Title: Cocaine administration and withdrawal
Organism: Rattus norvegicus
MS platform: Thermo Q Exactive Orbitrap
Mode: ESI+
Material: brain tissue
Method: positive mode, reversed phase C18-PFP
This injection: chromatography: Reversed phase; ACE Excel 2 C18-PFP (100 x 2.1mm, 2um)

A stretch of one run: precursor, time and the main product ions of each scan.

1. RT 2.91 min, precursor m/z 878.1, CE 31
518.1(0.49)|649.6(0.26)|665.7(0.58)|693.5(0.74)|699.0(0.26)|717.1(0.37)|726.3(0.83)|791.9(1.00)|805.8(0.25)|824.8(0.45)|830.8(0.50)|832.8(0.40)|840.7(0.27)|863.2(0.30)

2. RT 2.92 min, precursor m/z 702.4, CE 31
396.1(0.05)|513.2(0.05)|518.0(0.09)|649.4(0.04)|664.2(0.05)|665.3(1.00)|666.2(0.40)|667.2(0.05)|678.8(0.05)|682.1(0.13)|683.9(0.06)|684.6(0.07)|687.6(0.07)|693.2(0.07)

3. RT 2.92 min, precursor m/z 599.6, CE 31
217.1(0.08)|245.0(0.20)|341.0(0.05)|416.2(0.07)|493.1(0.06)|528.2(0.04)|533.8(0.06)|538.4(0.28)|546.1(0.04)|563.1(0.13)|568.7(1.00)|569.7(0.06)|586.2(0.31)|590.6(0.45)

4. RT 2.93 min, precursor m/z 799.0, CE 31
563.3(0.13)|606.6(0.14)|673.4(0.14)|674.2(0.16)|691.3(0.16)|711.4(0.23)|717.1(0.18)|717.7(0.20)|739.3(0.18)|752.9(0.21)|753.8(0.16)|754.7(0.30)|760.2(0.17)|787.2(1.00)

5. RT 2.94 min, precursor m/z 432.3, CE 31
415.2(1.00)

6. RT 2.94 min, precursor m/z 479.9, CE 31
245.1(0.05)|259.5(0.06)|268.3(0.09)|328.8(0.05)|332.2(0.05)|337.5(0.19)|338.2(0.04)|346.2(0.55)|346.9(0.13)|416.1(0.08)|426.8(1.00)|449.2(0.05)|454.5(0.11)|469.1(0.10)

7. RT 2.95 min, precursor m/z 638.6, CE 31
529.3(0.13)|558.0(0.15)|564.0(1.00)|569.1(0.16)|586.7(0.17)|591.3(0.34)|595.7(0.12)|596.4(0.12)|600.6(0.36)|601.3(0.40)|606.5(0.28)|613.2(0.15)|625.0(0.13)|629.3(0.13)

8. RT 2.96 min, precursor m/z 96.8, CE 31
55.1(0.65)|57.1(0.07)|67.1(0.11)|69.1(0.89)|79.1(1.00)|97.1(0.08)

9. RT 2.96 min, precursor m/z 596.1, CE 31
217.2(0.08)|245.1(0.17)|416.1(0.08)|488.6(0.10)|535.1(0.27)|546.2(0.05)|558.0(0.06)|562.9(0.10)|564.1(1.00)|582.6(0.31)|586.9(0.47)

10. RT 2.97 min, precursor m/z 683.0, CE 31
235.2(0.46)|263.1(0.39)|334.1(0.11)|449.2(0.16)|493.2(0.12)|562.7(0.14)|568.7(1.00)|605.4(0.40)|606.2(0.16)|611.2(0.12)|612.6(0.17)|617.2(0.41)|660.3(0.18)|673.5(0.26)

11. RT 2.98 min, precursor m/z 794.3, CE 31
563.2(0.28)|673.3(0.21)|674.3(0.35)|675.0(0.22)|691.2(0.38)|706.8(0.34)|712.6(0.48)|713.4(0.45)|732.2(0.29)|748.5(0.42)|749.7(0.49)|776.4(0.25)|782.0(0.85)|782.8(1.00)

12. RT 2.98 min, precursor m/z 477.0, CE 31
245.0(0.08)|268.3(0.10)|332.1(0.04)|337.5(0.24)|338.2(0.06)|346.3(0.65)|416.1(0.07)|423.3(1.00)|450.3(0.04)|450.9(0.10)|455.2(0.14)|466.4(0.11)
